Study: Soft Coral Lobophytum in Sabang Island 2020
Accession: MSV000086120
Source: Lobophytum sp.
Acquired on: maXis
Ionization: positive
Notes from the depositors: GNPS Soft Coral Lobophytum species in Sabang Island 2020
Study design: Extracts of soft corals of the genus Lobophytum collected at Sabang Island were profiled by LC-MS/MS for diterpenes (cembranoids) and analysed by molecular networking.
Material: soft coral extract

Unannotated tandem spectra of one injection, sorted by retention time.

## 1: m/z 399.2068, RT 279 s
**++++ (60-100%)** 339.183
**++ (5-25%)** 340.186 399.206 341.195
**+ (0-5%)** 317.199 337.169 397.193 105.040 299.191

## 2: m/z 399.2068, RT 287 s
**++++ (60-100%)** 339.183
**+++ (25-60%)** 399.206 115.057
**++ (5-25%)** 340.186 341.197 116.042 70.029
**+ (0-5%)** 133.071 397.193 366.292 342.200 317.198 365.307 383.317 299.189 347.295 157.076 135.091

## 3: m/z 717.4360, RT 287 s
**++++ (60-100%)** 339.183 399.207
**++ (5-25%)** 400.211 397.191 340.187 401.219 341.197 401.330 398.195
**+ (0-5%)** 317.200 383.318 115.057 403.172 371.174 343.213

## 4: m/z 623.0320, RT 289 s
**++++ (60-100%)** 623.032 540.004
**+++ (25-60%)** 477.985 558.016
**++ (5-25%)** 475.990 393.963 455.984 413.970 541.007 415.966 331.943
**+ (0-5%)** 351.952 289.931 457.978 219.045 353.949

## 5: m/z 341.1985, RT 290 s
**++++ (60-100%)** 341.199
**+ (0-5%)** 339.184 199.129 145.075 255.197 171.093 131.059 157.077 133.073 105.040 159.092 323.185 109.072 147.090 117.041 143.058 301.204 137.105

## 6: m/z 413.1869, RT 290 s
**++++ (60-100%)** 413.187 353.163
**++ (5-25%)** 354.168 397.339 185.111 379.328 159.093 355.173 211.130
**+ (0-5%)** 253.178 309.171 175.090 335.151 225.146 133.075 131.059 147.091 239.162

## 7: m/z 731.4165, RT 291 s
**++++ (60-100%)** 413.187
**+++ (25-60%)** 414.191
**++ (5-25%)** 353.163 415.198 341.199 342.202
**+ (0-5%)** 343.212 255.195 301.204 354.166

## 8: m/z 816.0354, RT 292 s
**++++ (60-100%)** 497.307 497.808
**+++ (25-60%)** 498.310
**++ (5-25%)** 488.301 488.803 675.396 657.384 479.296 329.185 301.204 479.797 498.811 489.305 320.179 676.400 658.388 338.190
**+ (0-5%)** 329.686

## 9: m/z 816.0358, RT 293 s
**++++ (60-100%)** 497.307 497.808
**+++ (25-60%)** 488.301 498.310
**++ (5-25%)** 488.803 675.395 329.185 427.203 657.387 479.295 301.204 479.797 338.191 320.179 676.398 329.685 393.188 498.810

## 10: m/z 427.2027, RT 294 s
**++++ (60-100%)** 367.179 427.203
**++ (5-25%)** 368.182 371.212 369.191 239.164
**+ (0-5%)** 171.093 119.057 211.128 203.085 131.059 143.060 133.075 145.074 95.054 159.094 157.078 183.095

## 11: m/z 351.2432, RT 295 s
**++++ (60-100%)** 133.075 151.087 157.077 159.094 145.076 147.092 143.060 105.039 107.056 301.201 171.094 185.110
**+++ (25-60%)** 173.110 131.058 119.056 255.193 203.123 213.145

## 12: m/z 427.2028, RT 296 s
**++++ (60-100%)** 367.179 427.203
**++ (5-25%)** 368.184 219.121 145.076 133.074 369.189 131.059 329.225 159.093 211.128 135.090 107.057
**+ (0-5%)** 119.056 171.094 371.214 147.092 239.162

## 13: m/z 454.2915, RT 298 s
**++++ (60-100%)** 390.290 454.291
**++ (5-25%)** 391.294 374.294 319.249 152.043 108.025
**+ (0-5%)** 392.301 121.034 439.267 290.244 233.170 166.060 375.297 320.255

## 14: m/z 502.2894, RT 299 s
**++++ (60-100%)** 361.264
**+++ (25-60%)** 362.268
**++ (5-25%)** 203.160 119.057 105.039 129.027 133.075 91.021 93.038 121.073 147.091 107.055 95.054 330.269 131.059 145.075 269.211 135.090

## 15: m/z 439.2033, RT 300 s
**++++ (60-100%)** 379.179
**+++ (25-60%)** 439.203
**++ (5-25%)** 380.183 319.156 377.199 251.165 209.112 157.077 195.097 181.080
**+ (0-5%)** 145.076 297.172 105.039 171.094 133.074 437.225 185.109 119.057

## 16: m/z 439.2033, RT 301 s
**++++ (60-100%)** 379.179 439.203
**+++ (25-60%)** 380.183
**++ (5-25%)** 377.200 319.154
**+ (0-5%)** 157.077 437.224 381.190 251.164 195.096 145.075 133.074 143.060 181.080 378.204 183.096 131.058 168.066

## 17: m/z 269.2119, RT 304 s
**++++ (60-100%)** 157.077 269.211 213.145 171.094 185.112 143.060 199.128 145.075 147.091 159.093
**+++ (25-60%)** 173.110 119.057 183.095 211.129 227.160 133.075 105.039 187.127

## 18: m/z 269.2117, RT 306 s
**++++ (60-100%)** 269.210 157.077 145.075 199.127 213.145 159.092 143.060 119.057 171.093
**+++ (25-60%)** 136.905 173.111 105.039 154.918 131.059 147.093 227.160 185.112 158.082

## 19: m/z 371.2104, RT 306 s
**++++ (60-100%)** 371.210 369.195
**++ (5-25%)** 84.995 173.111 197.111 253.177 199.126 119.058 211.134 165.104 327.178
**+ (0-5%)** 183.094 159.096 121.073 185.115 313.211 221.116 133.074

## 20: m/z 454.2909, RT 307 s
**++++ (60-100%)** 390.290 454.291
**+++ (25-60%)** 391.294
**++ (5-25%)** 178.111 152.044 319.250 374.295
**+ (0-5%)** 392.298 191.120 290.245 236.146 439.267 94.007

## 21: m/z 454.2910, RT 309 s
**++++ (60-100%)** 390.291
**+++ (25-60%)** 454.291 391.292
**++ (5-25%)** 236.146 152.043 319.251 191.123
**+ (0-5%)** 374.290 439.265 145.076 290.243 392.304 253.180 107.056 451.281 397.191 178.110 193.097

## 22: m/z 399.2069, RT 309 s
**++++ (60-100%)** 399.206
**+++ (25-60%)** 397.191
**++ (5-25%)** 337.167 115.057 339.185 341.200
**+ (0-5%)** 116.043 157.077 338.168 70.027 133.073 71.012 340.183 158.058 173.110 113.039 131.058 341.166

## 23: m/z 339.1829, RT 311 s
**++++ (60-100%)** 339.183
**+ (0-5%)** 337.170 169.079 91.021 135.089 81.037 145.074 135.052 121.076 143.059 201.110 286.165 193.006 121.038 107.054 163.090 147.093 142.052

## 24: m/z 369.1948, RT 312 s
**++++ (60-100%)** 369.195
**+ (0-5%)** 217.079 133.075 334.198 131.059 109.069 107.055 151.086 309.168 147.054 119.057 185.110 187.093 93.038 121.073 97.034 161.105 147.093

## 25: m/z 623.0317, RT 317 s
**++++ (60-100%)** 623.032 540.004
**+++ (25-60%)** 477.984
**++ (5-25%)** 558.015 475.988 455.981 393.963 415.966 413.970 331.943 541.007 351.949 457.977
**+ (0-5%)** 289.929 478.980

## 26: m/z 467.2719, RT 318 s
**++++ (60-100%)** 467.273
**++ (5-25%)** 319.213 194.108
**+ (0-5%)** 262.174 320.215 465.258 195.111 464.267 203.120 137.030 449.263 133.074 321.221 105.038 253.177 401.226 125.031 189.144

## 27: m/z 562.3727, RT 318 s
**++++ (60-100%)** 562.372 104.076
**+++ (25-60%)** 132.075
**++ (5-25%)** 178.085 105.079
**+ (0-5%)** 133.077 147.091 559.323 343.188 131.059 341.165 86.061

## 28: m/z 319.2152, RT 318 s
**++++ (60-100%)** 157.077 105.039 147.092 145.076 107.055 133.074 159.092 119.057 143.060 131.059 121.073 173.109 171.093
**+++ (25-60%)** 135.090 185.111 301.202 93.038 163.088

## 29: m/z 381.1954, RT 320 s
**++++ (60-100%)** 381.196
**++ (5-25%)** 197.112 145.075 143.060 159.092 105.040 133.074 171.093 183.097 211.129 157.077 119.057 185.110 321.171 131.058 253.178 169.079 147.091

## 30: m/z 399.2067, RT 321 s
**++++ (60-100%)** 399.207
**++ (5-25%)** 339.183 340.186
**+ (0-5%)** 121.073 341.191 357.194 109.071 397.189

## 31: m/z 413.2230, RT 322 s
**++++ (60-100%)** 413.224 353.199
**+++ (25-60%)** 157.077 119.057 197.112
**++ (5-25%)** 131.057 145.076 133.074 171.095 253.179 147.092 173.108 225.145 143.059 117.041 411.208 107.056 121.073

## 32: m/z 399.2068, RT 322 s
**++++ (60-100%)** 399.207
**++ (5-25%)** 339.183
**+ (0-5%)** 340.186 357.194 341.189 121.073 105.039 107.055

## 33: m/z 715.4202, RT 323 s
**++++ (60-100%)** 399.207
**+++ (25-60%)** 337.167
**++ (5-25%)** 400.211 339.183 715.420 338.171
**+ (0-5%)** 401.215 340.186 417.151

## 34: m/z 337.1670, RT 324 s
**++++ (60-100%)** 337.167
**+ (0-5%)** 121.073 147.090 133.075 131.058 119.057

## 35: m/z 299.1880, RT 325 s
**++++ (60-100%)** 145.076 131.058 143.060 119.057 105.040 133.074 157.077 197.111 183.094
**+++ (25-60%)** 169.078 159.093 91.022 171.094 185.111 155.062 147.055 93.038 253.177

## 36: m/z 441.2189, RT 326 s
**++++ (60-100%)** 381.195
**+++ (25-60%)** 441.219 321.171
**++ (5-25%)** 382.201 383.210 322.174 159.093 376.309 107.055 145.076 197.111 323.181 384.211
**+ (0-5%)** 133.074 143.060 135.053 123.088 147.090

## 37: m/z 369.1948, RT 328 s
**++++ (60-100%)** 369.195
**+ (0-5%)** 145.079 157.075 223.046 147.093 135.052 105.038 159.091 169.078 135.090 367.181 183.094 133.073 181.081 123.051 179.120 119.059 199.130

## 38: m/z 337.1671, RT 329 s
**++++ (60-100%)** 337.166
**+ (0-5%)** 157.076 119.057 133.073 95.053 109.072 121.076 131.055 107.057 145.078 159.093 79.020 203.086 147.087 105.015 213.148 93.038 161.105

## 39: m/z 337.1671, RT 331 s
**++++ (60-100%)** 337.167
**++ (5-25%)** 119.055 105.040 133.074 159.095 171.094 173.109 95.055 189.145 145.075 121.073 175.126 107.055 91.022 131.059 191.121 135.091 157.079

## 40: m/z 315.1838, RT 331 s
**++++ (60-100%)** 133.074 145.075 157.077 143.060 105.040 131.058
**+++ (25-60%)** 119.057 147.092 159.093 107.055 169.078 171.093 121.072 161.073 183.094 173.109 199.128 155.061

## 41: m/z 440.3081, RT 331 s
**++++ (60-100%)** 381.195
**+++ (25-60%)** 321.171 266.270
**++ (5-25%)** 382.198 322.174 284.281 267.275
**+ (0-5%)** 383.203 133.074 197.113 438.294 145.075

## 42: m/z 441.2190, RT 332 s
**++++ (60-100%)** 381.195
**+++ (25-60%)** 321.171
**++ (5-25%)** 382.199 322.174 266.270
**+ (0-5%)** 441.219 383.203 267.274 145.076

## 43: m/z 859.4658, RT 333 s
**++++ (60-100%)** 441.219 381.196
**+++ (25-60%)** 442.223
**++ (5-25%)** 382.199 321.171
**+ (0-5%)** 443.227 383.202 322.175

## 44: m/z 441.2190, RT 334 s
**++++ (60-100%)** 381.195
**+++ (25-60%)** 321.171
**++ (5-25%)** 382.198 322.175
**+ (0-5%)** 441.219 383.203 197.112 131.059

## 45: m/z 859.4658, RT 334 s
**++++ (60-100%)** 381.196 441.219
**+++ (25-60%)** 442.223 382.199
**++ (5-25%)** 321.171 443.225
**+ (0-5%)** 498.320 104.076 504.339 445.263

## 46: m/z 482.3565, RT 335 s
**++++ (60-100%)** 104.076 184.052
**+++ (25-60%)** 482.356
**++ (5-25%)** 124.972 86.063 424.279 105.080 420.303 185.055
**+ (0-5%)** 360.278 166.039 294.115 98.952 301.122 464.344 349.263 189.082

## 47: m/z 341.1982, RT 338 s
**++++ (60-100%)** 339.182
**+++ (25-60%)** 341.197
**+ (0-5%)** 240.252

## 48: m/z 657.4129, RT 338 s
**++++ (60-100%)** 339.183
**++ (5-25%)** 340.186 341.198
**+ (0-5%)** 342.201 655.398

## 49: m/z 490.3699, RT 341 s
**++++ (60-100%)** 490.370
**+++ (25-60%)** 104.076
**++ (5-25%)** 132.075
**+ (0-5%)** 105.080 133.078 86.063

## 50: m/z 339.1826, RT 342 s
**++++ (60-100%)** 339.182
**+ (0-5%)** 225.109 119.057 187.089 135.092 171.095 133.074 197.114 281.174 243.122 131.056 105.040 285.132

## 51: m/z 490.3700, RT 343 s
**++++ (60-100%)** 490.370 104.076
**++ (5-25%)** 132.075
**+ (0-5%)** 105.079 86.063 133.077

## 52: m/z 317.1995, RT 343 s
**++++ (60-100%)** 157.077 145.076 159.093 133.074 131.059 105.039 119.057 107.055 147.092 143.060 161.072 317.199 175.089 197.113
**+++ (25-60%)** 171.095 147.056 183.095 169.078

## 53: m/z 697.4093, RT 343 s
**++++ (60-100%)** 339.183
**++ (5-25%)** 340.186 341.197 381.196
**+ (0-5%)** 382.199 321.172

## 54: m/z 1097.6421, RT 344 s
**++++ (60-100%)** 381.196
**+++ (25-60%)** 382.199
**++ (5-25%)** 321.172 383.202
**+ (0-5%)** 322.175

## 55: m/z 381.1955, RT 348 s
**++++ (60-100%)** 381.196 321.171
**+++ (25-60%)** 339.183 133.074 119.057
**++ (5-25%)** 159.092 145.075 107.055 131.059 197.113 105.039 157.077 171.095 147.093 322.173 169.079 173.110 183.097

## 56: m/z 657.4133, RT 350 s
**++++ (60-100%)** 655.398 339.182
**+++ (25-60%)** 657.411
**++ (5-25%)** 340.187 341.198
**+ (0-5%)** 611.406 342.203 637.388 381.193

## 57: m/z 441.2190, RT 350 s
**++++ (60-100%)** 381.195
**+++ (25-60%)** 382.198
**++ (5-25%)** 321.171
**+ (0-5%)** 383.205 322.176 441.222 147.091 135.090 119.057 159.092 105.041 197.113

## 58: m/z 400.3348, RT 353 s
**++++ (60-100%)** 84.995 400.334
**++ (5-25%)** 144.076 341.259 239.221
**+ (0-5%)** 85.998 339.184 375.172 357.162 342.262 398.259 95.055 121.074 358.225 255.195 159.093 145.075 135.088

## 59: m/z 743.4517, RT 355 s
**++++ (60-100%)** 383.211
**+++ (25-60%)** 384.215
**++ (5-25%)** 323.187 381.195
**+ (0-5%)** 385.218 324.190 382.199

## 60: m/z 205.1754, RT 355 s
**++++ (60-100%)** 107.055 149.107 93.038
**+++ (25-60%)** 121.072 91.022 105.039
**++ (5-25%)** 95.053 79.020 135.090 109.071 81.036 119.056 123.088 150.112 77.003 94.042
**+ (0-5%)** 69.034 108.060

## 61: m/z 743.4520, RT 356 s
**++++ (60-100%)** 383.211
**+++ (25-60%)** 384.215
**++ (5-25%)** 323.187
**+ (0-5%)** 324.191 381.195 385.219

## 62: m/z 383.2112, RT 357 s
**++++ (60-100%)** 383.211 323.187
**++ (5-25%)** 324.190 341.198 147.091 93.038 107.056 159.093 119.057 131.059 157.077 145.075 255.196 133.074
**+ (0-5%)** 105.040 171.094 143.060 135.090

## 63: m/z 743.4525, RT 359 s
**++++ (60-100%)** 383.212
**+++ (25-60%)** 384.215 323.187
**++ (5-25%)** 324.191
**+ (0-5%)** 385.218

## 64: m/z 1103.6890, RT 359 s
**++++ (60-100%)** 383.212
**+++ (25-60%)** 384.215
**++ (5-25%)** 323.187 385.218
**+ (0-5%)** 324.191

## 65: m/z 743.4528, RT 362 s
**++++ (60-100%)** 383.211
**+++ (25-60%)** 384.215
**++ (5-25%)** 323.188 385.223 324.190
**+ (0-5%)** 381.195

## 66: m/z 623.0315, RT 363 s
**++++ (60-100%)** 623.032 540.005
**+++ (25-60%)** 477.985 558.014
**++ (5-25%)** 393.964 475.991 455.984 413.970 541.009 415.966 331.943 289.930 351.950 457.980 395.959
**+ (0-5%)** 353.944 291.927 373.959

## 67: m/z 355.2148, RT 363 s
**++++ (60-100%)** 355.214
**++ (5-25%)** 353.198 166.054 133.072
**+ (0-5%)** 253.184 183.094 181.080 195.099 152.036 93.039 185.109 247.038 171.095 145.078 157.076 91.022 143.058 117.042

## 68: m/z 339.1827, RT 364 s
**++++ (60-100%)** 339.181
**++ (5-25%)** 337.169 121.073 187.130 197.112 145.075 173.111 123.053 195.090 79.019 159.092
**+ (0-5%)** 280.923 95.019 171.095 257.174 160.040 105.037 211.130

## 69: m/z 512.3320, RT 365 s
**++++ (60-100%)** 98.953 154.986
**+++ (25-60%)** 88.006 172.998 425.296 327.315 106.019
**++ (5-25%)** 75.009 185.996 407.284 85.068 402.255 306.304 210.033 71.050 328.321 478.324 426.297

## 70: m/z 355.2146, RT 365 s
**++++ (60-100%)** 355.215
**+++ (25-60%)** 353.199
**+ (0-5%)** 143.061 131.058 107.056 157.077 119.055 135.090 133.077

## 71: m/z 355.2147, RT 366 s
**++++ (60-100%)** 355.215
**++ (5-25%)** 353.199
**+ (0-5%)** 225.110 105.038 133.074 285.137 195.083 183.096 107.057 181.075 169.079 243.123 145.074 155.063 197.111 171.094 159.092 173.110

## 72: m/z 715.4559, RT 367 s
**++++ (60-100%)** 355.215
**+++ (25-60%)** 383.212
**++ (5-25%)** 323.187 356.219 384.215 324.191
**+ (0-5%)** 353.199 357.221

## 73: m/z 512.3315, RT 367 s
**++++ (60-100%)** 98.953 154.986 324.316
**+++ (25-60%)** 306.302 478.324 172.998 327.316 425.297 106.019
**++ (5-25%)** 338.296 509.306 404.285 460.313 88.006 85.068 185.995 479.332 407.282

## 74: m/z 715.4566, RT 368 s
**++++ (60-100%)** 355.214 383.211 353.199 323.187
**+++ (25-60%)** 354.203
**++ (5-25%)** 356.218 384.215 324.190 713.401 399.207 357.194
**+ (0-5%)** 397.192 357.224 381.191 339.184 184.052 385.220 671.367
